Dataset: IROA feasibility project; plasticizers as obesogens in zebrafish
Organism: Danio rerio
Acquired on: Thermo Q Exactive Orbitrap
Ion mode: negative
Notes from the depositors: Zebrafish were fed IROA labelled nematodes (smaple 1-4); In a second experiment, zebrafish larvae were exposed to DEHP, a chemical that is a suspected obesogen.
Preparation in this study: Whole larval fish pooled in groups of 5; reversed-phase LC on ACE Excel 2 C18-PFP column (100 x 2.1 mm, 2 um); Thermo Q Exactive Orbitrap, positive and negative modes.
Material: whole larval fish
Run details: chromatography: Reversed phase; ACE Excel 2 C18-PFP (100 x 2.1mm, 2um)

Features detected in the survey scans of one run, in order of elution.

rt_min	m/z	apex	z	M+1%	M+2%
0.60	332.789	6.3e4	-	-	-
0.60	390.878	5.8e4	-	-	-
0.60	183.916	4.8e4	-	-	-
0.60	392.891	3.1e4	-	-	-
0.60	365.903	3.1e4	2	51	-
0.61	244.892	1.4e5	-	-	-
0.61	334.920	1.0e5	-	-	-
0.61	508.886	7.5e4	-	-	-
0.61	460.835	4.9e4	-	-	-
0.61	332.891	4.7e4	1	21	80
0.61	204.907	3.9e4	-	-	-
0.61	340.780	3.7e4	-	-	-
0.61	352.893	3.4e4	-	-	-
0.61	386.878	2.8e4	-	-	-
0.61	318.852	2.5e4	-	-	-
0.61	118.966	2.9e4	-	-	-
0.61	160.917	2.7e4	-	-	-
0.61	182.860	1.5e5	-	-	-
0.61	144.904	1.2e5	-	-	-
0.61	88.901	7.9e4	-	-	-
0.61	166.925	7.4e4	-	-	-
0.61	148.899	5.9e4	-	-	-
0.61	186.878	5.2e4	-	-	-
0.61	184.858	4.9e4	-	-	-
0.62	218.810	1.1e5	-	-	-
0.62	216.809	9.2e4	-	-	-
0.62	136.863	7.3e4	-	-	-
0.62	220.808	7.2e4	-	-	-
0.62	217.809	6.0e4	-	-	-
0.62	230.955	4.9e4	-	-	-
0.62	232.974	4.6e4	-	-	-
0.62	214.810	4.3e4	-	-	-
0.62	219.808	3.7e4	-	-	-
0.62	215.811	3.6e4	-	-	-
0.62	176.825	3.6e4	-	-	-
0.62	245.063	3.5e4	-	-	-
0.62	173.831	3.0e4	-	-	-
0.62	186.965	2.7e4	-	-	-
0.62	154.974	1.3e5	-	-	-
0.62	284.918	9.2e4	-	-	-
0.62	184.848	8.7e4	-	-	-
0.62	182.848	8.6e4	-	-	-
0.62	372.902	8.3e4	-	-	-
0.62	259.078	7.8e4	-	-	-
0.62	275.056	6.3e4	-	-	-
0.62	228.838	5.9e4	-	-	-
0.62	268.940	5.8e4	-	-	-
0.62	354.908	5.7e4	-	-	-
0.62	181.850	4.9e4	-	-	-
0.62	328.907	4.6e4	-	-	-
0.62	180.850	4.1e4	-	-	-
0.62	186.845	4.0e4	-	-	-
0.62	183.849	3.9e4	-	-	-
0.62	370.885	3.5e4	-	-	-
0.62	194.879	3.5e4	-	-	-
0.62	352.875	3.5e4	-	-	-
0.62	261.041	3.4e4	-	-	-
0.62	232.915	3.3e4	-	-	-
0.62	192.877	3.0e4	-	-	-
0.62	145.098	1.6e5	-	-	-
0.62	292.937	9.6e4	-	-	-
0.62	131.082	8.1e4	-	-	-
0.62	89.011	7.4e4	-	-	-
0.62	132.995	4.4e4	-	-	-
0.62	266.910	4.1e4	-	-	-
0.62	286.934	3.9e4	-	-	-
0.62	327.065	3.6e4	-	-	-
0.62	264.895	3.0e4	-	-	-
0.62	268.907	2.9e4	-	-	-
0.63	123.902	1.3e5	-	-	-
0.63	308.914	1.3e5	-	-	-
0.63	376.902	1.0e5	-	-	-
0.63	125.900	9.8e4	-	-	-
0.63	146.946	8.7e4	-	-	-
0.63	360.925	6.1e4	-	-	-
0.63	430.928	6.0e4	-	-	-
0.63	326.905	5.2e4	-	-	-
0.63	138.965	4.9e4	-	-	-
0.63	299.021	4.5e4	-	-	-
0.63	254.926	3.7e4	-	-	-
0.63	164.991	3.5e4	-	-	-
0.63	444.889	3.3e4	-	-	-
0.63	402.883	3.2e4	-	-	-
0.63	358.946	3.0e4	-	-	-
0.63	148.944	2.8e4	-	-	-
0.63	256.902	2.6e4	-	-	-
0.63	268.953	1.9e5	-	-	-
0.63	199.070	1.2e5	-	-	-
0.63	238.931	1.1e5	-	-	-
0.63	514.896	7.7e4	-	-	-
0.63	340.936	6.5e4	-	-	-
0.63	172.970	5.9e4	-	-	-
0.63	97.004	5.3e4	-	-	-
0.63	100.985	5.1e4	-	-	-
0.63	530.871	4.8e4	-	-	-
0.63	170.944	4.7e4	-	-	-
0.63	267.057	4.3e4	-	-	-
0.63	258.917	3.5e4	-	-	-
0.63	516.879	3.4e4	-	-	-
0.63	392.876	3.3e4	-	-	-
